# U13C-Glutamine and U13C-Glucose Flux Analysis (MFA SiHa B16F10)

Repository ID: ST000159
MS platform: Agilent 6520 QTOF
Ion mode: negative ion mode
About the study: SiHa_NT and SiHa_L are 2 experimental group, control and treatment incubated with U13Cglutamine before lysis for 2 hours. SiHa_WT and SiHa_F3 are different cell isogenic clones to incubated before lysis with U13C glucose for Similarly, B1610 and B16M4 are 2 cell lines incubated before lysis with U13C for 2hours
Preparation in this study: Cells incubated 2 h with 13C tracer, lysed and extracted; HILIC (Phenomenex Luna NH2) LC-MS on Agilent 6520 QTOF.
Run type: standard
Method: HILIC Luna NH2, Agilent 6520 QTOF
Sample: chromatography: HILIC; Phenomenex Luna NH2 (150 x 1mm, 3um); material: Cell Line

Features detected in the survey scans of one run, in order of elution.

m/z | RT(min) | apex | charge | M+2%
272.103 | 7.76 | 1.1e3 | - | -
176.928 | 7.76 | 9.7e2 | - | -
356.998 | 7.76 | 9.0e2 | - | -
199.170 | 7.78 | 9.1e2 | - | -
134.973 | 7.80 | 8.7e2 | - | -
356.994 | 7.85 | 9.8e2 | - | -
186.973 | 7.86 | 1.3e3 | - | -
334.143 | 7.88 | 1.1e3 | - | -
358.877 | 7.88 | 8.0e2 | - | -
285.046 | 7.90 | 1.4e3 | 1 | -
396.864 | 7.90 | 1.1e3 | - | -
345.097 | 7.91 | 9.6e2 | - | -
212.076 | 7.91 | 9.4e2 | - | -
288.909 | 7.93 | 9.2e2 | - | -
194.937 | 7.96 | 1.8e3 | - | -
274.053 | 7.96 | 8.4e2 | - | -
318.148 | 7.96 | 8.1e2 | - | -
263.005 | 7.98 | 1.4e3 | - | -
233.044 | 8.00 | 1.8e3 | - | -
214.143 | 8.01 | 1.3e3 | - | -
214.146 | 8.03 | 1.4e3 | - | -
176.980 | 8.05 | 1.3e3 | - | -
209.066 | 8.06 | 1.2e3 | - | -
442.137 | 8.06 | 1.0e3 | - | -
235.181 | 8.10 | 1.2e3 | - | -
266.151 | 8.10 | 1.0e3 | - | -
418.075 | 8.10 | 8.2e2 | - | -
291.100 | 8.13 | 1.0e3 | - | -
284.266 | 8.15 | 8.5e2 | - | -
202.051 | 8.16 | 7.6e2 | - | -
192.071 | 8.20 | 7.9e2 | - | -
253.019 | 8.21 | 1.2e3 | - | -
465.164 | 8.23 | 1.7e3 | - | -
325.031 | 8.23 | 1.5e3 | - | -
443.132 | 8.23 | 1.4e3 | - | -
192.069 | 8.23 | 1.1e3 | - | -
202.054 | 8.23 | 7.3e2 | - | -
234.921 | 8.25 | 7.9e2 | - | -
272.099 | 8.28 | 9.3e2 | - | -
274.051 | 8.28 | 9.2e2 | - | -
235.180 | 8.30 | 1.3e3 | - | -
325.027 | 8.31 | 1.7e3 | - | -
326.031 | 8.31 | 9.3e2 | - | -
465.160 | 8.33 | 1.5e3 | - | -
318.146 | 8.35 | 8.5e2 | - | -
396.867 | 8.35 | 7.7e2 | - | -
277.122 | 8.35 | 7.6e2 | - | -
256.236 | 8.36 | 8.6e2 | - | -
241.217 | 8.38 | 7.6e2 | - | -
354.852 | 8.40 | 8.0e2 | - | -
325.032 | 8.43 | 1.4e3 | - | -
286.100 | 8.43 | 9.9e2 | - | -
186.971 | 8.43 | 8.9e2 | - | -
263.007 | 8.45 | 1.2e3 | - | -
435.083 | 8.45 | 7.4e2 | - | -
367.246 | 8.50 | 1.2e3 | - | -
227.201 | 8.51 | 1.6e3 | - | -
443.133 | 8.51 | 1.2e3 | - | -
326.034 | 8.53 | 1.2e3 | - | -
212.076 | 8.53 | 9.5e2 | - | -
595.541 | 8.53 | 7.4e2 | - | -
465.165 | 8.55 | 1.5e3 | 1 | 19
284.266 | 8.55 | 9.2e2 | - | -
691.975 | 8.55 | 8.1e2 | - | -
1030.012 | 8.58 | 7.6e2 | - | -
289.058 | 8.60 | 1.6e3 | - | -
314.903 | 8.60 | 7.3e2 | - | -
248.045 | 8.61 | 1.0e3 | - | -
442.134 | 8.63 | 1.3e3 | - | -
367.242 | 8.63 | 1.3e3 | - | -
288.908 | 8.65 | 1.3e3 | - | -
312.908 | 8.65 | 1.0e3 | - | -
635.207 | 8.65 | 9.0e2 | - | -
274.051 | 8.66 | 1.5e3 | - | -
329.093 | 8.66 | 9.1e2 | - | -
571.498 | 8.66 | 7.9e2 | - | -
636.210 | 8.66 | 7.3e2 | - | -
443.130 | 8.68 | 1.6e3 | 1 | -
263.006 | 8.68 | 1.2e3 | - | -
330.919 | 8.68 | 8.3e2 | - | -
327.027 | 8.71 | 9.5e2 | - | -
261.057 | 8.73 | 1.4e3 | - | -
345.092 | 8.73 | 1.2e3 | - | -
209.069 | 8.73 | 9.2e2 | - | -
209.934 | 8.75 | 9.1e2 | - | -
233.926 | 8.78 | 1.1e3 | - | -
272.101 | 8.78 | 1.0e3 | - | -
635.208 | 8.80 | 8.7e2 | - | -
256.236 | 8.81 | 9.1e2 | - | -
274.055 | 8.83 | 1.0e3 | - | -
389.307 | 8.85 | 1.2e3 | - | -
345.097 | 8.88 | 1.1e3 | - | -
253.017 | 8.91 | 1.0e3 | - | -
332.266 | 8.93 | 9.6e2 | - | -
284.269 | 8.93 | 8.1e2 | - | -
176.926 | 8.93 | 7.7e2 | - | -
263.006 | 8.95 | 1.6e3 | - | -
958.964 | 8.95 | 9.0e2 | - | -
407.161 | 8.98 | 7.9e2 | - | -
211.076 | 9.00 | 1.5e3 | - | -
